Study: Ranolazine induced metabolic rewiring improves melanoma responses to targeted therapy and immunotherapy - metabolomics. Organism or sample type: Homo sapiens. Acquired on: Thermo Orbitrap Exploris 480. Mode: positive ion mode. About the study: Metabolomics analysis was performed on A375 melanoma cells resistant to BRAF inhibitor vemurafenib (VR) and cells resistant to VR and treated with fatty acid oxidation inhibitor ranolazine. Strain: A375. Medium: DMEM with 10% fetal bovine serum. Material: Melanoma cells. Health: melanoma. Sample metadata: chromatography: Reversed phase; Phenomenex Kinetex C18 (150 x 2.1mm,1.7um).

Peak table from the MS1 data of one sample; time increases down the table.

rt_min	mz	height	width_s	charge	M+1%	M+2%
2.13	491.361	7.0e4	5	-	-	-
2.13	157.013	4.7e4	3	-	-	-
2.14	408.258	3.7e5	8	-	-	-
2.14	753.562	1.6e5	20	-	-	-
2.14	105.520	7.2e4	5	-	-	-
2.14	558.421	7.0e4	2	-	-	-
2.14	155.993	6.9e4	4	-	-	-
2.14	484.385	5.2e4	3	-	-	-
2.14	285.298	5.1e4	6	-	-	-
2.14	572.437	4.7e4	3	-	-	-
2.14	383.243	4.4e4	2	-	-	-
2.14	101.035	2.9e5	5	-	-	-
2.14	293.232	1.4e5	2	-	-	-
2.14	183.988	9.8e4	6	-	-	-
2.14	225.149	8.7e4	7	-	-	-
2.14	773.529	7.7e4	7	2	114	-
2.14	386.732	6.7e4	5	-	-	-
2.14	418.280	6.4e4	2	-	-	-
2.14	615.409	5.3e4	4	-	-	-
2.14	79.029	5.0e4	2	-	-	-
2.15	128.118	6.1e5	4	-	-	-
2.15	329.005	3.9e5	2	-	-	-
2.15	97.076	3.4e5	4	-	-	-
2.15	122.071	2.6e5	2	-	-	-
2.15	155.129	2.1e5	4	-	-	-
2.15	311.185	1.8e5	2	-	-	-
2.15	331.002	1.5e5	1	-	-	-
2.15	70.065	1.1e5	3	-	-	-
2.15	177.114	6.7e4	2	-	-	-
2.15	526.293	6.1e4	1	-	-	-
2.15	180.124	6.1e4	4	-	-	-
2.15	87.092	8.1e5	3	-	-	-
2.15	198.185	4.6e5	2	-	-	-
2.15	327.008	4.3e5	2	-	-	-
2.15	171.138	1.8e5	14	-	-	-
2.15	294.227	1.5e5	5	-	-	-
2.15	299.183	1.5e5	3	-	-	-
2.15	277.201	1.3e5	2	-	-	-
2.15	253.180	1.2e5	2	-	-	-
2.15	72.044	1.1e5	11	-	-	-
2.15	242.212	8.3e4	2	-	-	-
2.15	137.082	7.4e4	3	-	-	-
2.15	444.764	6.5e4	3	-	-	-
2.15	179.064	5.9e4	12	-	-	-
2.15	602.273	5.1e4	2	-	-	-
2.15	406.758	4.6e4	3	-	-	-
2.15	89.071	4.6e4	5	-	-	-
2.16	88.076	2.6e5	45	-	-	-
2.16	420.764	2.2e5	19	-	-	-
2.16	500.277	1.5e5	2	-	-	-
2.16	102.092	8.7e4	12	-	-	-
2.16	102.055	4.9e4	1	-	-	-
2.16	141.995	4.5e4	3	-	-	-
2.16	522.356	3.7e5	4	1	36	-
2.16	401.245	1.9e5	7	-	-	-
2.16	408.759	1.0e5	8	-	-	-
2.16	786.539	1.0e5	7	2	106	-
2.16	384.322	9.5e4	1	-	-	-
2.16	183.988	8.0e4	4	-	-	-
2.16	412.242	7.9e4	4	-	-	-
2.16	428.771	6.7e4	6	-	-	-
2.16	777.563	6.1e4	15	-	-	-
2.16	528.411	5.8e4	4	-	-	-
2.16	225.196	5.8e4	2	-	-	-
2.16	149.988	5.3e4	2	-	-	-
2.16	194.154	5.2e4	2	-	-	-
2.16	778.537	5.1e4	2	-	-	-
2.16	316.321	4.6e4	3	-	-	-
2.16	394.142	2.1e5	1	-	-	-
2.16	77.999	1.3e5	2	-	-	-
2.16	377.115	1.0e5	1	-	-	-
2.16	362.218	6.0e4	2	-	-	-
2.16	183.174	5.5e4	5	-	-	-
2.17	358.165	3.3e5	2	1	23	-
2.17	420.181	1.5e5	1	-	-	-
2.17	384.180	8.7e4	1	-	-	-
2.17	578.273	7.2e4	6	-	-	-
2.17	177.127	6.7e4	1	-	-	-
2.17	126.103	5.6e5	4	-	-	-
2.17	295.190	4.1e5	1	-	-	-
2.17	249.206	2.5e5	1	-	-	-
2.17	149.023	1.4e5	2	-	-	-
2.17	177.055	1.3e5	1	-	-	-
2.17	271.188	1.3e5	2	-	-	-
2.17	399.740	1.1e5	11	-	-	-
2.17	151.112	1.0e5	2	-	-	-
2.17	237.185	7.8e4	2	-	-	-
2.17	119.082	7.0e4	4	-	-	-
2.17	223.096	6.9e4	2	-	-	-
2.17	175.131	5.7e4	21	-	-	-
2.17	745.594	5.1e4	5	-	-	-
2.17	112.519	5.0e4	2	-	-	-
2.17	154.967	4.7e4	5	-	-	-
2.17	209.013	4.4e4	2	-	-	-
2.18	466.329	3.1e5	5	1	24	-
2.18	255.195	2.7e5	1	-	-	-
2.18	302.305	2.5e5	3	1	24	-
2.18	227.201	1.3e5	2	-	-	-
2.18	172.170	2.2e5	2	-	-	-
2.18	258.279	2.0e5	5	-	-	-
